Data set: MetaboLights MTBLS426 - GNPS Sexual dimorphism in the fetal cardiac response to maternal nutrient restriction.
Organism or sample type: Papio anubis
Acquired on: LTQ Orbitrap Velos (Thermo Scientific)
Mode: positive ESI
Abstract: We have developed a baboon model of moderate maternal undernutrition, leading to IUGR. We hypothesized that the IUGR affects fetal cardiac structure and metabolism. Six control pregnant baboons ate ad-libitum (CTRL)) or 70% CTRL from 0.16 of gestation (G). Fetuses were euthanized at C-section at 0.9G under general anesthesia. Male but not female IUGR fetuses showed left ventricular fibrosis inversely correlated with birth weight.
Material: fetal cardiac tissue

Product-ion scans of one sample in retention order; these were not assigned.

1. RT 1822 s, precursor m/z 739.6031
721.6891(96)
720.7477(12)
718.4515(12)
709.9307(14)
696.5679(15)
680.5693(11)
679.7483(13)
665.7969(79)
647.8758(10)
622.6685(15)
614.1026(12)
598.6890(18)
399.3765(100)
376.3340(11)

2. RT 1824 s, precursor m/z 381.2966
371.9809(5)
363.3809(100)
356.3080(6)
339.1678(5)
323.3677(7)
322.1035(9)
321.3543(19)
315.3260(8)
303.2933(5)
301.2932(5)
269.2231(10)
253.2702(10)
251.0829(7)
207.1547(6)

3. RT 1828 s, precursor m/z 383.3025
366.3852(19)
365.3504(100)
353.1543(7)
326.1783(7)
324.2830(15)
317.1908(9)
295.3048(8)
277.2382(8)
254.1907(8)
229.2431(8)
211.1526(11)
201.1710(8)
191.1534(8)
127.0420(7)

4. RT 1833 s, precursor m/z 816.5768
798.7625(100)
780.6943(4)
716.6472(16)
676.6110(9)
184.0344(10)

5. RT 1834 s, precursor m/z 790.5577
772.7006(86)
754.6966(6)
690.6287(100)
650.5988(32)
649.6296(6)
605.6681(43)
184.0361(23)

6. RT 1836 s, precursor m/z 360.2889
344.3992(100)
343.4154(89)
312.3168(44)
294.3216(30)
274.2136(16)
270.2454(21)
214.1221(17)
202.1457(21)
177.1303(16)
176.2029(24)
168.0529(17)
162.1980(16)
148.1164(16)
119.0639(16)

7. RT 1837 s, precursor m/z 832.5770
814.7206(100)
800.7839(11)
798.6890(56)
797.7332(20)
796.7380(23)
782.7599(8)
732.7354(11)
714.7250(13)
691.7208(18)
688.7072(9)
676.5463(23)
673.7416(15)
341.4172(11)
183.9852(42)

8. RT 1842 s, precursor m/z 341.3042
285.2629(100)
267.2155(43)
165.1587(4)
151.1256(6)
137.0296(11)
125.0827(5)
123.0455(21)
111.0779(18)
109.0087(24)
97.0346(28)
95.0470(32)
85.0362(6)
83.0112(13)
81.0211(21)

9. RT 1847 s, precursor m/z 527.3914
519.1399(29)
517.9877(11)
510.5381(100)
509.4935(60)
505.9106(12)
498.2780(19)
497.2716(19)
491.3394(18)
469.4846(13)
467.3222(23)
451.8231(20)
446.1014(28)
237.0932(10)
228.0304(12)

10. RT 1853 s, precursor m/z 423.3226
414.9381(26)
406.4650(7)
405.4268(100)
402.0332(7)
387.4118(24)
378.4409(9)
364.6716(18)
363.2535(19)
349.3617(11)
307.3568(6)
245.3024(6)
240.2576(14)
156.9623(10)
151.0871(12)

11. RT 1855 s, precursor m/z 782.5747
765.3411(7)
764.5880(54)
750.6458(6)
739.5743(10)
724.6639(7)
723.6946(87)
723.0594(9)
641.6713(42)
599.6934(26)
496.4797(4)
183.9946(100)

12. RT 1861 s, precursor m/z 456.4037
439.4565(6)
398.3946(10)
397.3867(100)
295.3683(10)

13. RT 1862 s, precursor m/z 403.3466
386.4068(13)
385.3918(100)
384.3912(44)
367.4132(37)
361.3469(5)
343.2305(8)
331.3813(4)
329.2356(16)
291.2416(5)
258.1562(4)
253.2234(6)
216.1258(5)
175.1312(4)
161.0625(6)

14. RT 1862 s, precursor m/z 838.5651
779.4827(14)
697.4964(10)
655.4897(60)
341.3044(4)
184.0729(100)

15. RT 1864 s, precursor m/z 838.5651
820.6973(62)
806.6218(4)
802.7314(6)
795.6367(15)
780.6030(18)
779.5949(100)
777.5887(4)
698.5901(10)
697.6317(30)
679.6523(9)
655.7700(10)
653.6686(18)
341.3964(4)
183.9463(8)

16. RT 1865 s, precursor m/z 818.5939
818.5885(5)
801.7682(6)
800.6749(100)
782.6356(15)
759.4667(6)
718.5779(21)
717.7214(9)
678.6475(10)
677.6725(8)
633.7287(25)
183.9638(11)

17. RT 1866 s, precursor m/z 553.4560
543.8035(13)
536.4878(13)
535.5182(100)
532.7116(9)
517.5261(7)
495.4906(35)
493.4281(8)
481.0024(6)
477.4883(36)
475.6695(8)
470.9267(6)
407.3773(8)
381.3571(6)
184.1377(9)

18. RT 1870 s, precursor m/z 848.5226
830.6662(100)
816.6777(27)
812.8123(21)
798.7953(19)
780.6639(29)
707.7267(30)
698.5834(9)
688.6228(21)
676.6032(16)
663.7945(11)
658.5984(14)
457.3214(10)
392.3894(69)
390.2396(9)

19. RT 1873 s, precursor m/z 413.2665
396.2310(28)
395.4136(100)
394.4775(18)
369.3087(22)
353.3188(29)
339.2080(11)
337.3433(11)
329.1885(13)
302.2199(11)
301.2506(57)
285.1978(17)
273.1925(20)
255.2188(22)
239.2034(17)

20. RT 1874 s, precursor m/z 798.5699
780.6401(100)
762.6799(7)
657.5739(13)
558.4534(6)
183.9960(19)

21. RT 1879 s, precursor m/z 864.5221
846.7744(80)
723.5820(92)
704.5698(26)
646.4800(25)
614.5789(25)
602.4700(62)
571.5212(21)
563.5413(25)
533.4481(30)
505.5558(34)
491.4561(60)
479.4525(100)
439.4384(36)
341.4064(72)

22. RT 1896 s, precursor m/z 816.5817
798.6891(100)
780.6096(10)
716.6061(63)
676.5801(27)
675.6558(12)
639.6894(4)
184.0127(14)

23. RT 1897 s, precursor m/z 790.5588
773.7205(5)
772.7028(93)
771.7358(9)
756.6740(4)
754.7251(6)
747.7410(5)
730.8131(7)
690.6016(63)
650.6252(70)
649.6890(11)
605.6771(100)
185.1422(4)
184.0583(39)

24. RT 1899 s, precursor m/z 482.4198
465.5089(51)
464.4320(100)
424.3062(18)
423.4570(97)
422.3912(23)
367.2408(17)
339.3159(36)
325.3050(20)
311.2400(29)
297.2386(43)
283.2483(31)
269.1588(36)
256.2198(26)
255.1363(25)

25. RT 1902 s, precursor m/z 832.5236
814.6829(100)
798.6223(70)
796.6198(20)
780.6401(32)
773.6650(15)
691.6603(36)
673.6244(40)
657.6141(14)
655.6964(17)
639.6395(26)
573.6161(14)
562.4728(13)
341.3730(43)
183.9664(17)

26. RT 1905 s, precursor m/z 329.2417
312.3284(17)
310.6773(16)
297.3137(14)
283.2780(11)
269.1891(27)
255.2268(39)
253.0781(100)
251.1731(52)
247.0935(21)
200.0988(12)
197.1320(29)
175.0517(22)
123.1281(14)
113.1194(13)

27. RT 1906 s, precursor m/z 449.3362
441.3758(4)
438.0847(7)
431.4882(100)
419.4606(5)
411.4589(10)
409.2737(8)
408.3273(32)
407.3457(15)
405.4976(7)
404.3654(6)
391.3600(7)
390.3855(22)
389.3830(52)
361.4316(6)

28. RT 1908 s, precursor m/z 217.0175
199.0954(14)
193.9654(15)
172.9100(5)
162.0841(11)
157.1910(100)
155.0327(20)
142.9431(8)
115.0294(11)

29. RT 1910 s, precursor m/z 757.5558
740.7318(17)
739.6336(100)
722.5736(20)
699.7488(20)
698.7475(86)
697.7864(14)
697.0366(15)
659.8312(20)
634.9192(19)
616.8546(52)
616.2346(23)
615.2100(15)
574.7645(17)
184.0816(76)

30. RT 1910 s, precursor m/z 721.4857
721.4847(100)
577.2122(1)
534.3841(4)
533.3803(20)
511.4018(2)
438.2137(1)
437.2139(13)
330.2436(1)
297.9239(1)
227.1278(2)
211.0939(5)
185.0757(1)
184.0729(17)
128.9534(1)
